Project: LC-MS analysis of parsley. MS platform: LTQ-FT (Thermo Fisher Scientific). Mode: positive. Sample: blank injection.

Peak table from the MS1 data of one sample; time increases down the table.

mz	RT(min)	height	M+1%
368.6024	91.36	6.4e3	-
399.2537	91.36	5.9e3	-
322.2716	91.36	5.5e3	-
502.6456	91.39	1.4e4	-
789.8582	91.39	1.3e4	-
394.9334	91.39	1.1e4	-
368.6065	91.39	8.1e3	-
425.3163	91.39	7.8e3	-
358.3677	91.39	7.7e3	-
644.5909	91.39	6.5e3	-
585.4698	91.39	6.4e3	-
552.9121	91.43	1.9e4	-
667.6068	91.43	1.1e4	-
552.9237	91.43	6.2e3	-
640.5597	91.50	1.3e4	-
518.9625	91.50	7.5e3	-
368.5928	91.50	7.2e3	-
342.2537	91.50	5.8e3	-
502.6314	91.53	1.5e4	-
343.2663	91.53	1.4e4	-
345.2818	91.53	8.7e3	-
253.0857	91.53	7.8e3	-
654.5393	91.57	1.0e4	21
328.2746	91.60	1.7e4	-
614.3522	91.60	1.1e4	-
502.6234	91.64	2.0e4	-
394.9204	91.64	1.4e4	-
1105.7263	91.64	1.2e4	-
368.5889	91.64	1.0e4	-
460.7383	91.64	9.5e3	-
371.1011	91.67	6.6e3	-
283.2823	91.74	7.8e3	-
614.3373	91.74	5.2e3	-
394.9094	91.77	1.3e4	-
322.2715	91.77	1.2e4	-
425.2870	91.77	1.0e4	-
614.2817	91.77	8.9e3	-
691.0646	91.77	6.0e3	-
198.1850	91.77	5.4e3	-
552.9041	91.81	6.8e3	-
640.5599	91.84	1.4e4	-
517.3451	91.84	8.1e3	-
328.2746	91.88	1.8e4	-
358.3677	91.88	9.7e3	-
844.0868	91.88	6.0e3	-
300.2896	91.91	1.6e4	-
253.0859	91.91	9.1e3	-
612.5747	91.91	6.9e3	-
368.5972	91.91	6.2e3	-
322.2716	91.95	1.4e4	-
460.7366	91.95	8.5e3	-
368.5823	91.95	7.9e3	-
614.2836	91.95	6.1e3	-
1121.7787	91.95	6.1e3	-
389.1116	91.95	6.0e3	-
450.2240	91.95	5.9e3	-
502.6136	91.98	1.9e4	-
789.8153	91.98	1.6e4	-
394.9132	91.98	1.4e4	-
1382.1385	91.98	1.3e4	-
460.7289	91.98	1.1e4	-
921.4423	91.98	1.1e4	-
425.2922	91.98	9.1e3	-
546.5968	91.98	5.5e3	-
510.4945	91.98	5.4e3	-
1216.9956	91.98	5.3e3	-
518.5884	92.02	6.9e3	-
643.5119	92.05	9.4e3	-
381.2430	92.09	1.1e4	-
371.1011	92.09	8.1e3	-
345.2818	92.09	7.8e3	-
516.8492	92.09	5.4e3	-
637.5406	92.12	9.0e3	-
448.5393	92.12	5.8e3	-
342.2539	92.16	5.2e3	-
413.2327	92.19	5.7e3	-
198.1852	92.19	5.3e3	-
552.9037	92.22	1.0e4	-
691.1319	92.22	8.6e3	-
425.3035	92.22	8.2e3	-
324.2069	92.22	7.7e3	-
371.1009	92.26	1.1e4	-
921.4615	92.26	1.0e4	-
460.7421	92.26	8.1e3	-
328.2744	92.29	2.0e4	-
789.7995	92.29	1.6e4	-
536.2632	92.33	8.9e3	-
253.0858	92.33	8.8e3	-
656.5542	92.33	5.7e3	-
1382.1317	92.36	1.2e4	-
394.9227	92.36	1.1e4	-
517.9661	92.36	8.6e3	-
450.7885	92.36	5.4e3	-
519.3371	92.36	5.4e3	-
343.2662	92.40	1.2e4	32
536.2643	92.43	1.8e4	34
324.2070	92.43	7.6e3	-
502.6063	92.47	1.5e4	-
394.9073	92.47	1.0e4	-
550.2800	92.50	1.2e4	45
921.4221	92.50	9.8e3	-
552.8592	92.50	8.0e3	-
527.2041	92.50	7.6e3	-
479.8500	92.50	7.5e3	-
691.0623	92.50	7.2e3	-
385.1646	92.50	6.0e3	-
328.2746	92.54	1.8e4	-
502.6259	92.54	1.6e4	-
345.2817	92.54	7.3e3	-
667.6071	92.61	1.2e4	-
368.5898	92.61	7.7e3	-
399.2536	92.61	5.4e3	-
368.6049	92.64	7.1e3	-
789.8477	92.68	1.6e4	-
640.5598	92.68	1.5e4	-
253.0858	92.68	1.1e4	-
1105.7617	92.71	1.3e4	-
425.3042	92.71	1.0e4	-
329.2868	92.71	6.1e3	-
282.2790	92.75	1.5e4	-
527.4282	92.75	7.2e3	-
323.2399	92.75	5.6e3	-
516.7257	92.75	5.5e3	-
921.4844	92.78	7.6e3	-
502.6381	92.82	1.3e4	-
371.1011	92.82	8.6e3	-
359.2609	92.82	7.6e3	-
345.2817	92.82	6.9e3	-
552.9117	92.82	6.0e3	-
898.6103	92.85	7.4e3	-
253.0859	92.89	1.1e4	-
460.7415	92.89	8.3e3	-
527.8487	92.89	5.7e3	-
1042.8744	92.89	5.4e3	-
327.2652	92.89	5.3e3	70
502.6300	92.92	1.7e4	-
921.4713	92.92	1.1e4	-
341.2505	92.96	1.6e4	-
343.2662	92.96	1.2e4	-
517.4691	92.96	6.7e3	-
368.5937	92.99	7.9e3	-
643.5117	92.99	7.1e3	-
854.5813	92.99	6.5e3	-
502.6221	93.03	1.5e4	-
766.5310	93.03	7.6e3	-
984.8259	93.03	6.3e3	-
502.6140	93.06	1.4e4	-
614.2894	93.06	1.1e4	-
425.2982	93.06	8.1e3	-
425.2916	93.06	7.6e3	-
481.2306	93.06	7.0e3	-
527.4280	93.06	6.8e3	-
521.0933	93.06	6.1e3	-
324.2067	93.06	5.7e3	-
552.8533	93.06	5.6e3	-
614.3480	93.10	1.6e4	-
328.2746	93.13	1.9e4	-
564.8808	93.13	7.5e3	-
368.6045	93.13	5.8e3	-
426.2881	93.13	5.7e3	-
667.6068	93.17	1.5e4	-
747.8645	93.17	5.4e3	-
368.5870	93.17	5.3e3	-
563.5408	93.24	5.4e3	-
552.8776	93.27	1.9e4	-
368.5953	93.27	9.3e3	-
520.2137	93.27	7.0e3	-
198.1852	93.27	6.3e3	-
325.2558	93.31	8.0e3	-
546.5969	93.31	7.1e3	-
854.5847	93.34	7.5e3	51
643.5123	93.38	1.3e4	-
343.2662	93.38	8.8e3	-
381.2430	93.38	7.5e3	-
967.8364	93.38	5.6e3	-
1105.7651	93.41	1.2e4	-
460.7510	93.41	9.1e3	-
371.1011	93.41	8.8e3	-
502.6324	93.45	1.7e4	-
789.8406	93.45	1.7e4	-
1382.1777	93.45	1.4e4	-
1348.9174	93.45	1.2e4	-
518.3394	93.45	9.2e3	-
345.2819	93.45	8.7e3	-
671.5452	93.45	8.2e3	-
837.2097	93.45	7.2e3	-
450.2239	93.45	5.7e3	-
1353.9970	93.48	1.2e4	-
425.3090	93.48	9.7e3	-
368.5994	93.48	8.9e3	-
324.2069	93.48	8.0e3	-
502.6043	93.48	5.5e3	-
926.7849	93.52	5.5e3	-
323.2398	93.52	5.4e3	-
394.9350	93.55	1.1e4	-
637.5408	93.55	9.6e3	53
810.5572	93.55	9.0e3	-
425.3140	93.55	8.3e3	-
1105.7248	93.59	1.1e4	-
426.2877	93.59	1.1e4	-
